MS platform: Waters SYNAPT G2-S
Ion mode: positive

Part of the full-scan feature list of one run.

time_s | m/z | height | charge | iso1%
1232 | 523.301 | 6.1e2 | - | -
1232 | 633.107 | 5.9e2 | - | -
1232 | 523.599 | 5.5e2 | - | -
1232 | 260.760 | 5.3e2 | - | -
1232 | 311.208 | 5.0e2 | - | -
1232 | 776.575 | 5.0e2 | - | -
1232 | 786.605 | 4.4e2 | - | -
1232 | 836.769 | 4.4e2 | - | -
1232 | 381.110 | 4.1e2 | - | -
1232 | 389.250 | 3.9e2 | - | -
1232 | 495.599 | 3.8e2 | - | -
1236 | 814.635 | 6.5e2 | - | -
1236 | 328.208 | 4.8e2 | - | -
1236 | 119.087 | 4.4e2 | - | -
1239 | 752.224 | 1.6e3 | - | -
1239 | 349.330 | 6.9e2 | - | -
1239 | 320.296 | 6.2e2 | - | -
1239 | 685.429 | 5.0e2 | - | -
1239 | 617.433 | 4.9e2 | - | -
1239 | 501.149 | 3.7e2 | - | -
1239 | 234.185 | 3.2e2 | - | -
1244 | 454.603 | 8.0e2 | - | -
1244 | 294.209 | 7.1e2 | - | -
1244 | 761.388 | 6.8e2 | - | -
1244 | 709.448 | 5.2e2 | - | -
1244 | 635.410 | 4.6e2 | - | -
1244 | 782.714 | 4.4e2 | - | -
1244 | 270.316 | 4.4e2 | - | -
1244 | 343.016 | 4.0e2 | - | -
1244 | 351.141 | 3.8e2 | - | -
1244 | 428.370 | 3.5e2 | - | -
1248 | 104.107 | 1.5e3 | - | -
1248 | 347.314 | 6.5e2 | - | -
1248 | 470.578 | 6.2e2 | - | -
1248 | 269.267 | 5.4e2 | - | -
1253 | 723.510 | 1.4e3 | - | -
1253 | 673.337 | 7.8e2 | - | -
1253 | 327.377 | 6.4e2 | - | -
1253 | 665.421 | 6.0e2 | - | -
1253 | 437.234 | 5.5e2 | - | -
1253 | 737.475 | 5.3e2 | - | -
1253 | 287.780 | 4.4e2 | - | -
1253 | 707.142 | 3.6e2 | - | -
1253 | 369.351 | 2.9e2 | - | -
1256 | 445.287 | 7.4e2 | - | -
1256 | 749.528 | 5.4e2 | - | -
1256 | 621.363 | 4.5e2 | - | -
1256 | 240.866 | 3.6e2 | - | -
1261 | 750.561 | 9.6e2 | - | -
1261 | 290.207 | 5.4e2 | - | -
1261 | 128.118 | 4.7e2 | - | -
1261 | 611.359 | 4.3e2 | - | -
1261 | 849.448 | 4.1e2 | - | -
1265 | 515.528 | 1.0e3 | - | -
1265 | 717.362 | 7.2e2 | - | -
1265 | 454.212 | 7.0e2 | - | -
1265 | 452.607 | 7.0e2 | - | -
1265 | 503.331 | 6.0e2 | - | -
1268 | 605.397 | 8.9e2 | - | -
1268 | 445.292 | 8.4e2 | - | -
1268 | 431.390 | 5.8e2 | - | -
1268 | 338.688 | 5.5e2 | - | -
1268 | 244.786 | 5.4e2 | - | -
1268 | 437.316 | 5.0e2 | - | -
1268 | 175.144 | 4.2e2 | - | -
1273 | 322.713 | 7.4e2 | - | -
1273 | 703.505 | 5.4e2 | - | -
1273 | 472.575 | 4.4e2 | - | -
1273 | 186.185 | 4.1e2 | - | -
1273 | 846.661 | 3.3e2 | - | -
1277 | 483.217 | 6.8e2 | - | -
1277 | 427.384 | 6.6e2 | - | -
1277 | 751.566 | 6.0e2 | - | -
1277 | 723.524 | 5.8e2 | - | -
1277 | 611.351 | 5.8e2 | - | -
1277 | 179.036 | 5.4e2 | - | -
1277 | 803.641 | 4.9e2 | - | -
1277 | 380.294 | 4.6e2 | - | -
1277 | 116.891 | 3.6e2 | - | -
1277 | 281.100 | 3.5e2 | - | -
1277 | 523.605 | 3.5e2 | - | -
1277 | 566.622 | 3.5e2 | - | -
1281 | 409.276 | 1.1e3 | - | -
1281 | 585.281 | 9.3e2 | 1 | 42
1281 | 801.628 | 7.7e2 | - | -
1281 | 669.617 | 7.0e2 | - | -
1281 | 556.443 | 5.7e2 | - | -
1281 | 389.396 | 5.7e2 | - | -
1281 | 476.304 | 5.4e2 | - | -
1281 | 815.615 | 5.1e2 | - | -
1281 | 635.404 | 4.6e2 | - | -
1281 | 342.017 | 4.0e2 | - | -
1281 | 762.572 | 3.3e2 | - | -
1281 | 714.460 | 3.2e2 | - | -
1285 | 504.107 | 6.2e2 | - | -
1285 | 603.533 | 6.0e2 | - | -
1285 | 411.180 | 5.0e2 | - | -
1285 | 577.333 | 5.0e2 | - | -
1285 | 773.577 | 4.7e2 | - | -
1285 | 828.659 | 4.6e2 | - | -
1285 | 103.956 | 4.2e2 | - | -
1285 | 411.373 | 3.6e2 | - | -
1290 | 803.648 | 1.1e3 | - | -
1290 | 693.445 | 7.4e2 | - | -
1290 | 848.768 | 4.4e2 | - | -
1290 | 811.595 | 4.4e2 | - | -
1290 | 144.102 | 4.4e2 | - | -
1290 | 495.600 | 4.1e2 | - | -
1290 | 809.538 | 3.8e2 | - | -
1293 | 608.385 | 8.2e2 | - | -
1293 | 266.196 | 6.9e2 | - | -
1293 | 210.187 | 6.9e2 | - | -
1293 | 459.274 | 6.2e2 | - | -
1293 | 351.140 | 4.6e2 | - | -
1293 | 717.515 | 4.6e2 | - | -
1293 | 310.221 | 3.8e2 | - | -
1293 | 332.211 | 3.2e2 | - | -
1297 | 723.502 | 8.3e2 | - | -
1297 | 410.185 | 7.1e2 | - | -
1297 | 520.333 | 6.5e2 | - | -
1297 | 816.635 | 5.8e2 | - | -
1297 | 743.434 | 5.6e2 | - | -
1297 | 787.585 | 5.5e2 | - | -
1297 | 701.394 | 5.3e2 | - | -
1297 | 549.484 | 5.1e2 | - | -
1297 | 280.190 | 5.0e2 | - | -
1297 | 359.239 | 4.5e2 | - | -
1297 | 679.447 | 4.0e2 | - | -
1297 | 166.134 | 4.0e2 | - | -
1302 | 503.110 | 1.0e3 | - | -
1302 | 349.186 | 9.0e2 | - | -
1302 | 428.374 | 6.7e2 | - | -
1302 | 244.788 | 5.1e2 | - | -
1302 | 813.606 | 5.0e2 | - | -
1305 | 843.687 | 1.5e3 | - | -
1305 | 805.415 | 5.9e2 | - | -
1305 | 753.240 | 5.3e2 | - | -
1305 | 665.453 | 5.0e2 | - | -
1305 | 600.466 | 4.8e2 | - | -
1310 | 347.313 | 7.6e2 | - | -
1310 | 591.385 | 6.9e2 | - | -
1310 | 753.473 | 6.6e2 | - | -
1310 | 570.596 | 6.2e2 | - | -
1310 | 561.364 | 6.0e2 | - | -
1310 | 547.356 | 5.9e2 | - | -
1310 | 577.515 | 4.6e2 | - | -
1314 | 831.681 | 1.4e3 | 1 | 58
1314 | 401.265 | 7.7e2 | - | -
1314 | 703.414 | 7.3e2 | - | -
1314 | 759.564 | 6.5e2 | - | -
1314 | 792.672 | 5.5e2 | - | -
1314 | 381.108 | 4.9e2 | - | -
1314 | 365.276 | 4.7e2 | - | -
1314 | 179.148 | 4.4e2 | - | -
1314 | 441.318 | 4.3e2 | - | -
1314 | 748.557 | 4.1e2 | - | -
1314 | 195.123 | 3.5e2 | - | -
1319 | 836.247 | 1.6e3 | - | -
1319 | 845.704 | 1.2e3 | - | -
1319 | 817.654 | 1.1e3 | - | -
1319 | 649.420 | 7.1e2 | - | -
1319 | 473.320 | 5.4e2 | - | -
1319 | 206.117 | 5.3e2 | - | -
1319 | 175.145 | 4.5e2 | - | -
1319 | 740.460 | 4.5e2 | - | -
1319 | 693.175 | 4.5e2 | - | -
1319 | 737.472 | 4.2e2 | - | -
1319 | 678.462 | 3.7e2 | - | -
1322 | 621.393 | 8.9e2 | - | -
1322 | 761.384 | 7.0e2 | - | -
1322 | 405.224 | 6.4e2 | - | -
1322 | 849.437 | 5.5e2 | - | -
1322 | 250.190 | 5.4e2 | - | -
1322 | 158.013 | 4.9e2 | - | -
1322 | 181.133 | 4.8e2 | - | -
1322 | 345.165 | 3.9e2 | - | -
1326 | 170.136 | 6.3e2 | - | -
1326 | 844.697 | 5.7e2 | - | -
1326 | 790.584 | 4.4e2 | - | -
1326 | 270.314 | 4.4e2 | - | -
1326 | 665.385 | 3.8e2 | - | -
1330 | 689.196 | 8.2e2 | - | -
1330 | 523.472 | 5.9e2 | - | -
1330 | 483.172 | 5.8e2 | - | -
1330 | 225.197 | 5.2e2 | - | -
1330 | 718.525 | 5.2e2 | - | -
1330 | 717.507 | 4.9e2 | - | -
1330 | 652.408 | 4.9e2 | - | -
1330 | 431.086 | 4.8e2 | - | -
1330 | 119.088 | 4.5e2 | - | -
1330 | 179.035 | 4.4e2 | - | -
1330 | 733.536 | 4.2e2 | - | -
1330 | 833.681 | 4.0e2 | - | -
1334 | 429.239 | 1.4e3 | 1 | 27
1334 | 541.259 | 1.4e3 | - | -
1334 | 781.137 | 1.2e3 | - | -
1334 | 631.108 | 7.2e2 | - | -
1334 | 786.592 | 7.2e2 | - | -
1334 | 745.535 | 7.1e2 | - | -
1334 | 844.671 | 6.9e2 | - | -
1334 | 441.296 | 5.0e2 | - | -
1334 | 830.657 | 4.7e2 | - | -
1334 | 144.928 | 4.5e2 | - | -
1334 | 835.605 | 3.9e2 | - | -
1339 | 701.415 | 1.2e3 | - | -
1339 | 613.191 | 1.0e3 | - | -
1339 | 608.381 | 7.9e2 | - | -
1339 | 817.675 | 7.5e2 | - | -
1339 | 237.194 | 7.1e2 | - | -
1339 | 748.551 | 7.1e2 | - | -
1339 | 773.574 | 5.5e2 | - | -
1339 | 811.585 | 4.7e2 | - | -
1339 | 719.514 | 4.5e2 | - | -
1339 | 335.130 | 4.2e2 | - | -
1342 | 706.129 | 1.9e3 | - | -
1342 | 693.178 | 7.1e2 | - | -
1342 | 666.599 | 6.0e2 | - | -
1342 | 367.155 | 5.7e2 | - | -
1342 | 500.154 | 5.4e2 | - | -
1342 | 793.543 | 5.3e2 | - | -
1342 | 116.891 | 5.2e2 | - | -
1342 | 611.360 | 5.0e2 | - | -
1342 | 759.574 | 4.5e2 | - | -
1347 | 829.671 | 1.3e3 | - | -
1347 | 789.625 | 9.3e2 | - | -
1347 | 703.423 | 8.8e2 | - | -
1347 | 120.102 | 8.3e2 | - | -
1347 | 818.657 | 6.1e2 | - | -
1347 | 843.659 | 6.0e2 | - | -
1347 | 407.334 | 5.3e2 | - | -
1347 | 794.715 | 4.9e2 | - | -
1347 | 822.754 | 4.9e2 | - | -
1347 | 735.524 | 4.9e2 | - | -
1351 | 803.638 | 1.1e3 | - | -
1351 | 227.183 | 9.2e2 | - | -
1351 | 538.157 | 8.7e2 | - | -
1351 | 703.497 | 6.2e2 | - | -
1351 | 547.361 | 6.0e2 | - | -
1351 | 439.186 | 5.8e2 | - | -
1351 | 271.152 | 5.2e2 | - | -
1351 | 847.702 | 4.5e2 | - | -
1351 | 809.538 | 4.2e2 | - | -
1351 | 696.439 | 4.2e2 | - | -
1354 | 831.675 | 1.5e3 | - | -
1354 | 135.121 | 6.5e2 | - | -
1354 | 246.182 | 5.8e2 | - | -
1354 | 556.441 | 5.7e2 | - | -
1354 | 290.207 | 5.5e2 | - | -
1354 | 297.218 | 5.0e2 | - | -
1354 | 224.176 | 3.8e2 | - | -
1359 | 731.126 | 1.2e3 | - | -
1359 | 129.139 | 9.1e2 | - | -
1359 | 839.625 | 7.7e2 | - | -
1359 | 732.537 | 5.7e2 | - | -
1359 | 750.523 | 4.7e2 | - | -
1359 | 411.183 | 4.1e2 | - | -
1363 | 837.610 | 7.4e2 | - | -
1363 | 815.621 | 6.9e2 | - | -
1363 | 252.172 | 6.1e2 | - | -
1363 | 331.150 | 6.0e2 | - | -
1363 | 266.198 | 5.6e2 | - | -
1363 | 246.784 | 5.3e2 | - | -
1363 | 802.644 | 4.8e2 | - | -
1363 | 287.781 | 4.4e2 | - | -
1368 | 787.610 | 1.2e3 | - | -
1368 | 483.180 | 8.2e2 | - | -
1368 | 831.662 | 7.6e2 | - | -
1368 | 251.046 | 4.6e2 | - | -
1368 | 719.529 | 3.9e2 | - | -
1371 | 688.204 | 1.8e3 | - | -
1371 | 717.362 | 7.7e2 | - | -
1371 | 804.646 | 7.5e2 | - | -
1371 | 323.195 | 7.2e2 | - | -
1371 | 365.278 | 6.7e2 | - | -
1371 | 318.279 | 6.0e2 | - | -
1371 | 813.602 | 6.0e2 | - | -
1371 | 564.354 | 5.9e2 | - | -
1371 | 538.170 | 5.5e2 | - | -
1371 | 340.393 | 5.4e2 | - | -
1371 | 498.236 | 5.0e2 | - | -
1371 | 389.250 | 5.0e2 | - | -
1371 | 399.255 | 4.8e2 | - | -
1371 | 373.219 | 4.5e2 | - | -
1376 | 844.683 | 1.5e3 | - | -
1376 | 327.203 | 9.9e2 | - | -
1376 | 813.632 | 9.3e2 | - | -
1376 | 246.125 | 6.9e2 | - | -
1376 | 603.532 | 6.6e2 | - | -
1376 | 437.232 | 6.3e2 | - | -
1376 | 363.311 | 4.9e2 | - | -
1376 | 371.327 | 4.6e2 | - | -
1376 | 849.448 | 4.1e2 | - | -
1380 | 668.622 | 1.0e3 | - | -
1380 | 759.564 | 8.3e2 | - | -
1380 | 335.124 | 7.2e2 | - | -
1380 | 611.354 | 6.4e2 | - | -
1380 | 803.664 | 5.9e2 | - | -
1380 | 774.583 | 4.7e2 | - | -
1380 | 702.425 | 4.6e2 | - | -
1380 | 226.144 | 4.0e2 | - | -
1380 | 153.092 | 3.9e2 | - | -
1380 | 509.455 | 3.4e2 | - | -
1383 | 815.656 | 1.5e3 | - | -
1383 | 839.650 | 8.8e2 | - | -
1383 | 459.272 | 7.6e2 | - | -
1383 | 733.547 | 7.0e2 | - | -
1383 | 520.329 | 6.3e2 | - | -
1383 | 790.629 | 6.0e2 | - | -
1383 | 170.138 | 5.1e2 | - | -
1383 | 644.491 | 5.0e2 | - | -
1383 | 283.049 | 4.5e2 | - | -
1383 | 552.505 | 4.3e2 | - | -
1388 | 781.156 | 1.6e3 | - | -
1388 | 614.182 | 9.4e2 | - | -
1388 | 745.549 | 8.6e2 | - | -
1388 | 841.679 | 8.6e2 | - | -
1388 | 607.390 | 7.9e2 | - | -
1388 | 277.191 | 6.6e2 | - | -
1388 | 252.168 | 6.1e2 | - | -
1388 | 505.104 | 5.6e2 | - | -
1388 | 661.460 | 5.4e2 | - | -
1388 | 832.670 | 5.2e2 | - | -
1388 | 517.352 | 5.2e2 | - | -
1388 | 839.615 | 4.3e2 | - | -
1388 | 218.108 | 4.0e2 | - | -
1392 | 835.229 | 3.0e3 | - | -
1392 | 846.710 | 1.0e3 | - | -
1392 | 489.317 | 1.0e3 | - | -
1392 | 787.585 | 9.8e2 | - | -
1392 | 786.588 | 8.5e2 | - | -
1392 | 842.660 | 7.3e2 | - | -
1392 | 193.143 | 6.1e2 | - | -
1392 | 359.240 | 5.3e2 | - | -
1392 | 571.273 | 4.1e2 | - | -
1396 | 843.668 | 1.3e3 | - | -
1396 | 608.387 | 7.9e2 | - | -
1396 | 294.930 | 6.2e2 | - | -
1396 | 399.246 | 5.9e2 | - | -
1396 | 824.766 | 5.6e2 | - | -
1396 | 402.409 | 3.9e2 | - | -
1400 | 752.223 | 9.4e2 | - | -
1400 | 717.367 | 7.5e2 | - | -
1400 | 788.605 | 6.8e2 | - | -
1400 | 403.361 | 4.5e2 | - | -
1400 | 119.088 | 3.8e2 | - | -
1405 | 723.513 | 1.3e3 | - | -
1405 | 829.651 | 1.0e3 | - | -
1405 | 708.130 | 9.6e2 | 1 | 52
1405 | 773.586 | 7.7e2 | - | -
1405 | 842.674 | 7.4e2 | - | -
1405 | 320.295 | 7.2e2 | - | -
1405 | 822.746 | 6.0e2 | - | -
1405 | 523.475 | 5.9e2 | - | -
1405 | 720.521 | 5.6e2 | - | -
1405 | 315.179 | 5.3e2 | - | -
1405 | 280.190 | 5.2e2 | - | -
1405 | 811.580 | 5.0e2 | - | -
1405 | 143.035 | 4.5e2 | - | -
1405 | 357.238 | 4.3e2 | - | -
1408 | 845.678 | 1.1e3 | - | -
1408 | 816.656 | 1.1e3 | - | -
1408 | 788.620 | 8.8e2 | - | -
1408 | 783.142 | 7.9e2 | - | -
1408 | 428.373 | 7.3e2 | - | -
1408 | 709.441 | 6.7e2 | - | -
1408 | 733.531 | 6.2e2 | - | -
1408 | 810.748 | 5.4e2 | - | -
1408 | 705.500 | 5.4e2 | - | -
1408 | 847.697 | 4.8e2 | - | -
1408 | 503.296 | 4.0e2 | - | -
1408 | 383.248 | 3.5e2 | - | -
1408 | 500.155 | 3.5e2 | - | -
1412 | 309.214 | 9.6e2 | - | -
1412 | 786.599 | 9.3e2 | - | -
1412 | 389.397 | 6.2e2 | - | -
1412 | 790.596 | 5.2e2 | - | -
1412 | 278.108 | 4.9e2 | - | -
1412 | 340.395 | 4.8e2 | - | -
1412 | 354.284 | 4.7e2 | - | -
1417 | 693.449 | 6.8e2 | - | -
1417 | 381.109 | 5.4e2 | - | -
1417 | 206.118 | 5.2e2 | - | -
1417 | 737.476 | 5.1e2 | - | -
1417 | 311.269 | 5.0e2 | - | -
1420 | 827.633 | 7.4e2 | - | -
1420 | 820.734 | 6.0e2 | - | -
1420 | 523.469 | 6.0e2 | - | -
1420 | 762.570 | 5.0e2 | - | -
1420 | 437.235 | 4.5e2 | - | -
1420 | 836.597 | 4.3e2 | - | -
1425 | 816.650 | 1.3e3 | - | -
1425 | 614.175 | 9.6e2 | - | -
1425 | 833.684 | 7.4e2 | - | -
1425 | 250.191 | 5.6e2 | - | -
1425 | 733.523 | 5.2e2 | - | -
1425 | 796.730 | 4.0e2 | - | -
1429 | 830.670 | 1.1e3 | - | -
1429 | 746.552 | 8.0e2 | 1 | 53
1429 | 836.253 | 7.6e2 | - | -
1429 | 522.588 | 6.1e2 | - | -
